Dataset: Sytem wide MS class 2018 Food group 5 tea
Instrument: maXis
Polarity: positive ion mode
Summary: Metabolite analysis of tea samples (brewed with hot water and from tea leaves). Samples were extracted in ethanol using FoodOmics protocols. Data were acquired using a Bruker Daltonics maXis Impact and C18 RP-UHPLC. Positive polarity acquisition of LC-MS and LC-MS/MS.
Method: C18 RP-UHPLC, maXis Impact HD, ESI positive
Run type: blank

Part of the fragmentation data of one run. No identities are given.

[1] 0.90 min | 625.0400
**big peaks (above 33% of base peak)** 622.029
**mid-size peaks (8-33%)** 540.006	623.032
**small peaks (below 8%)** 289.943	331.955	351.961	393.971	413.977	415.972	455.988	475.994	477.989	541.008	558.017

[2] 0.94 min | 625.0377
**big peaks (above 33% of base peak)** 622.029
**mid-size peaks (8-33%)** 540.005	623.032
**small peaks (below 8%)** 331.955	351.960	393.970	413.976	415.972	455.987	475.994	477.989	541.007	558.017

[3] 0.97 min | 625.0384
**big peaks (above 33% of base peak)** 622.029
**mid-size peaks (8-33%)** 540.006	623.032
**small peaks (below 8%)** 331.952	351.960	393.971	413.977	415.973	455.985	475.993	477.989	541.009	558.016

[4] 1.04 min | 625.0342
**big peaks (above 33% of base peak)** 622.029
**mid-size peaks (8-33%)** 540.006	623.033
**small peaks (below 8%)** 331.954	351.959	393.970	413.977	415.972	455.988	475.994	477.989	541.010	558.017

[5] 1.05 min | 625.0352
**big peaks (above 33% of base peak)** 622.028
**mid-size peaks (8-33%)** 540.006	623.032
**small peaks (below 8%)** 331.954	351.960	393.970	413.977	415.973	455.987	457.981	475.993	477.989	541.009	558.016

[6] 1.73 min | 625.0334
**big peaks (above 33% of base peak)** 622.029
**mid-size peaks (8-33%)** 540.006	623.033
**small peaks (below 8%)** 331.953	351.960	393.971	413.976	415.973	455.988	475.994	477.991	541.008	558.017

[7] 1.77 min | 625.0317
**big peaks (above 33% of base peak)** 622.029
**mid-size peaks (8-33%)** 540.006	623.032
**small peaks (below 8%)** 331.953	351.962	393.971	413.976	415.972	455.987	475.995	477.989	541.009	558.016

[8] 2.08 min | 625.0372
**big peaks (above 33% of base peak)** 622.029
**mid-size peaks (8-33%)** 540.006	623.031
**small peaks (below 8%)** 331.953	351.959	393.971	413.978	415.973	455.987	475.994	477.989	541.009	558.017

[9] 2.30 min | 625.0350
**big peaks (above 33% of base peak)** 622.029
**mid-size peaks (8-33%)** 540.006	623.032
**small peaks (below 8%)** 331.954	351.960	393.971	413.977	415.972	455.987	475.994	477.989	541.009	558.015

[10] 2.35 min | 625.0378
**big peaks (above 33% of base peak)** 622.029
**mid-size peaks (8-33%)** 540.006	623.032
**small peaks (below 8%)** 331.953	351.960	393.970	413.975	415.972	455.986	475.993	477.990	541.008	558.016

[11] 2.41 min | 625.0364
**big peaks (above 33% of base peak)** 622.029
**mid-size peaks (8-33%)** 540.007	623.032
**small peaks (below 8%)** 331.954	351.961	393.970	413.977	415.971	455.987	475.993	477.989	541.008	558.016

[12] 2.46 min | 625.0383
**big peaks (above 33% of base peak)** 622.029
**mid-size peaks (8-33%)** 540.006	623.032
**small peaks (below 8%)** 331.955	351.960	393.970	413.978	415.974	455.987	475.994	477.989	541.010	558.016

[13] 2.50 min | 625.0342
**big peaks (above 33% of base peak)** 622.029
**mid-size peaks (8-33%)** 540.006	623.032
**small peaks (below 8%)** 289.944	331.953	393.970	413.977	415.972	455.987	475.993	477.989	541.009	558.016

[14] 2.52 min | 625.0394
**big peaks (above 33% of base peak)** 622.029
**mid-size peaks (8-33%)** 540.006	623.032
**small peaks (below 8%)** 331.954	393.971	413.978	415.972	455.989	475.993	477.989	541.009	558.016

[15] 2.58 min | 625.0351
**big peaks (above 33% of base peak)** 622.029
**mid-size peaks (8-33%)** 540.006	623.031
**small peaks (below 8%)** 331.954	393.970	413.977	415.972	455.987	475.993	477.990	541.009	558.016

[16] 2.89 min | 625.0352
**big peaks (above 33% of base peak)** 622.029
**mid-size peaks (8-33%)** 540.006	623.032
**small peaks (below 8%)** 331.953	351.961	393.971	413.978	415.970	455.987	475.993	477.989	541.009	558.017

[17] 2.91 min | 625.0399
**big peaks (above 33% of base peak)** 622.029
**mid-size peaks (8-33%)** 540.006	623.032
**small peaks (below 8%)** 331.953	351.959	393.970	413.980	415.971	455.988	475.993	477.989	541.009	558.016

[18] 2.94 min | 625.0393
**big peaks (above 33% of base peak)** 622.029
**mid-size peaks (8-33%)** 540.006	623.032
**small peaks (below 8%)** 331.953	351.960	393.970	413.976	415.972	455.987	475.993	477.989	541.008	558.015

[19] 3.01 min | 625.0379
**big peaks (above 33% of base peak)** 622.029
**mid-size peaks (8-33%)** 540.007	623.032
**small peaks (below 8%)** 331.955	393.969	413.976	415.972	455.988	475.994	477.989	541.009	558.016

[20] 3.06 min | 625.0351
**big peaks (above 33% of base peak)** 622.029
**mid-size peaks (8-33%)** 540.006	623.031
**small peaks (below 8%)** 331.954	351.960	393.971	413.978	415.973	455.988	475.994	477.990	541.008	558.015

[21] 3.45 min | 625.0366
**big peaks (above 33% of base peak)** 622.029
**mid-size peaks (8-33%)** 540.006	623.032
**small peaks (below 8%)** 331.954	393.971	413.978	415.973	455.987	475.995	477.989	541.009	558.017

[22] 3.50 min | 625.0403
**big peaks (above 33% of base peak)** 622.029
**mid-size peaks (8-33%)** 540.006	623.032
**small peaks (below 8%)** 331.953	393.972	413.976	415.973	455.989	475.993	477.988	541.010	558.016

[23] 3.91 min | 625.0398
**big peaks (above 33% of base peak)** 622.029
**mid-size peaks (8-33%)** 540.006	623.032
**small peaks (below 8%)** 331.953	393.970	413.975	415.973	455.986	475.994	477.989	541.009	558.016

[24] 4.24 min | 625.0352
**big peaks (above 33% of base peak)** 622.029
**mid-size peaks (8-33%)** 540.005	623.032
**small peaks (below 8%)** 331.953	351.960	393.970	413.977	415.973	455.988	475.993	477.988	541.007	558.018

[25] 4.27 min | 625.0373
**big peaks (above 33% of base peak)** 622.029
**mid-size peaks (8-33%)** 540.006	623.031
**small peaks (below 8%)** 331.954	351.961	393.971	413.977	415.971	455.988	475.992	477.989	541.008	558.017

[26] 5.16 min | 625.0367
**big peaks (above 33% of base peak)** 622.029
**mid-size peaks (8-33%)** 540.006	623.032
**small peaks (below 8%)** 331.953	393.969	413.977	415.972	455.988	475.995	477.989	541.010	558.017

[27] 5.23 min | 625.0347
**big peaks (above 33% of base peak)** 622.029
**mid-size peaks (8-33%)** 540.006	623.033
**small peaks (below 8%)** 331.954	393.971	413.976	415.972	455.985	475.993	477.990	541.008	558.016

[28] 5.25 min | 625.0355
**big peaks (above 33% of base peak)** 622.029
**mid-size peaks (8-33%)** 540.006	623.032
**small peaks (below 8%)** 331.953	351.961	393.971	413.976	415.972	455.987	475.993	477.989	541.008	558.017

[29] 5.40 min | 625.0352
**big peaks (above 33% of base peak)** 622.029
**mid-size peaks (8-33%)** 540.006	623.032
**small peaks (below 8%)** 331.954	351.962	393.969	413.978	415.973	455.985	475.993	477.989	541.009	558.016

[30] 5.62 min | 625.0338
**big peaks (above 33% of base peak)** 622.029
**mid-size peaks (8-33%)** 540.006	623.031
**small peaks (below 8%)** 331.954	393.970	413.977	415.972	455.986	475.994	477.989	541.010	558.017

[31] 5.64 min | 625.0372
**big peaks (above 33% of base peak)** 622.029
**mid-size peaks (8-33%)** 540.006	623.031
**small peaks (below 8%)** 331.954	351.959	393.971	413.976	415.973	455.988	475.994	477.989	541.008	558.017

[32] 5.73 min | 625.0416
**big peaks (above 33% of base peak)** 622.029
**mid-size peaks (8-33%)** 540.007	623.032
**small peaks (below 8%)** 331.953	393.971	413.977	415.974	455.988	475.993	477.990	541.006	558.017

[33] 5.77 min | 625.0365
**big peaks (above 33% of base peak)** 622.029
**mid-size peaks (8-33%)** 540.006	623.032
**small peaks (below 8%)** 331.952	393.971	413.975	415.972	455.987	475.992	477.990	541.009	558.017

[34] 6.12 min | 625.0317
**big peaks (above 33% of base peak)** 622.029
**mid-size peaks (8-33%)** 540.006	623.032
**small peaks (below 8%)** 331.954	351.960	393.970	413.976	415.971	455.986	475.993	477.989	541.010	558.016

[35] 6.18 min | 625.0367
**big peaks (above 33% of base peak)** 622.028
**mid-size peaks (8-33%)** 540.005	623.031
**small peaks (below 8%)** 331.954	393.969	413.978	415.972	455.986	475.992	477.989	541.011	558.015

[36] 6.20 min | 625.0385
**big peaks (above 33% of base peak)** 622.029
**mid-size peaks (8-33%)** 540.006	623.032
**small peaks (below 8%)** 331.955	351.960	393.970	413.977	415.974	455.987	475.994	477.990	541.007	558.017

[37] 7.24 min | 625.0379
**big peaks (above 33% of base peak)** 622.029
**mid-size peaks (8-33%)** 540.006	623.032
**small peaks (below 8%)** 331.953	351.960	393.970	413.977	415.972	455.989	475.995	477.990	541.008	558.017

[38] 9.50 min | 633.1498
**big peaks (above 33% of base peak)** 633.151
**small peaks (below 8%)** 223.067	224.063	225.047	227.038	286.006	287.012	299.064	300.059	301.059	355.075	356.076	357.066	431.088

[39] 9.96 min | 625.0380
**big peaks (above 33% of base peak)** 622.029
**mid-size peaks (8-33%)** 540.006	623.032
**small peaks (below 8%)** 331.953	393.970	413.978	415.973	455.988	475.993	477.988	541.010	558.015

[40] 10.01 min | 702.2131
**big peaks (above 33% of base peak)** 223.064	225.044	285.011	299.063	355.070	356.073	359.030
**mid-size peaks (8-33%)** 297.085	300.061	360.029	361.031	371.098	373.082	429.083

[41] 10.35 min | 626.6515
**big peaks (above 33% of base peak)** 623.033	624.034
**mid-size peaks (8-33%)** 541.010
**small peaks (below 8%)** 331.955	393.974	456.989	477.991	478.989	540.005	542.017	558.017	559.018	560.029	625.038

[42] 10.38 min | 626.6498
**big peaks (above 33% of base peak)** 623.031	624.032
**mid-size peaks (8-33%)** 541.008	625.038
**small peaks (below 8%)** 331.952	393.971	394.972	456.990	475.995	477.994	478.990	540.006	542.007	559.018

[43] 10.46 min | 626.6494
**big peaks (above 33% of base peak)** 623.033	624.035
**mid-size peaks (8-33%)** 541.010	625.038
**small peaks (below 8%)** 289.941	393.972	394.972	456.988	476.997	478.994	540.012	542.009	559.016	622.024

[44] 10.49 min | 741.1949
**big peaks (above 33% of base peak)** 239.094	299.063	359.029
**mid-size peaks (8-33%)** 149.045	167.057	221.085	225.043	285.010	300.062	301.060	344.976	355.073	360.028	415.035

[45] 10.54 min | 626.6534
**big peaks (above 33% of base peak)** 623.031	624.033
**mid-size peaks (8-33%)** 541.007	625.041
**small peaks (below 8%)** 393.967	395.970	456.990	477.000	477.990	478.993	540.004	542.013	559.023	622.027

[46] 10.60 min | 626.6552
**big peaks (above 33% of base peak)** 623.032	624.034
**mid-size peaks (8-33%)** 541.010	625.037
**small peaks (below 8%)** 413.976	456.992	477.001	477.988	478.991	479.991	540.003	542.010	559.018	622.028

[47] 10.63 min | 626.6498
**big peaks (above 33% of base peak)** 623.034	624.033
**mid-size peaks (8-33%)** 478.993	541.010	625.037
**small peaks (below 8%)** 190.902	393.971	413.976	456.995	477.987	540.013	542.009	559.020	622.035

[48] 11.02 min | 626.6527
**big peaks (above 33% of base peak)** 623.032	624.033
**mid-size peaks (8-33%)** 541.013	625.037
**small peaks (below 8%)** 393.973	456.991	476.996	477.987	478.994	479.991	540.006	542.014	559.016	622.031

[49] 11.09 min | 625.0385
**big peaks (above 33% of base peak)** 622.029
**mid-size peaks (8-33%)** 540.005	623.031
**small peaks (below 8%)** 331.955	393.970	413.977	415.972	455.988	475.993	477.989	541.010	558.016

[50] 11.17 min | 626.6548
**big peaks (above 33% of base peak)** 623.033	624.034
**mid-size peaks (8-33%)** 541.009	625.040
**small peaks (below 8%)** 289.943	393.970	476.997	477.992	478.992	540.005	542.013	559.016	560.024	622.026

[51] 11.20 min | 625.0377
**big peaks (above 33% of base peak)** 622.029
**mid-size peaks (8-33%)** 540.006	623.032
**small peaks (below 8%)** 331.954	393.971	413.977	415.973	455.987	475.993	477.989	541.008	558.017

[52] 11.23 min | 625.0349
**big peaks (above 33% of base peak)** 622.029
**mid-size peaks (8-33%)** 540.006	623.032
**small peaks (below 8%)** 331.954	351.962	393.971	413.977	415.973	455.988	475.994	477.989	541.008	558.016

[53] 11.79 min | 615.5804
**big peaks (above 33% of base peak)** 615.578

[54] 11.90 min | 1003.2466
**big peaks (above 33% of base peak)** 1003.249
**mid-size peaks (8-33%)** 355.068	356.076	371.101
**small peaks (below 8%)** 299.063	372.106	430.087

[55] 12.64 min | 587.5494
**big peaks (above 33% of base peak)** 587.551
**small peaks (below 8%)** 237.979	539.994	585.527

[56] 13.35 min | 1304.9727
**big peaks (above 33% of base peak)** 701.961	703.960
**mid-size peaks (8-33%)** 702.961	1304.977
**small peaks (below 8%)** 266.915	282.879	622.028	681.956	704.965	705.966	711.954	713.966

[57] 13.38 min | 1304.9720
**big peaks (above 33% of base peak)** 701.961	703.959
**mid-size peaks (8-33%)** 702.963	711.959	1304.974
**small peaks (below 8%)** 266.913	282.883	602.020	622.034	681.960	683.938	704.956	712.957	713.955

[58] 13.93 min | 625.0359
**big peaks (above 33% of base peak)** 622.029
**mid-size peaks (8-33%)** 540.005	623.032
**small peaks (below 8%)** 331.954	351.961	393.971	413.977	415.972	455.988	475.993	477.989	541.007	558.017

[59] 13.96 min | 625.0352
**big peaks (above 33% of base peak)** 622.029
**mid-size peaks (8-33%)** 540.006	623.032
**small peaks (below 8%)** 331.955	393.971	413.976	415.972	455.987	475.993	477.989	541.009	558.016
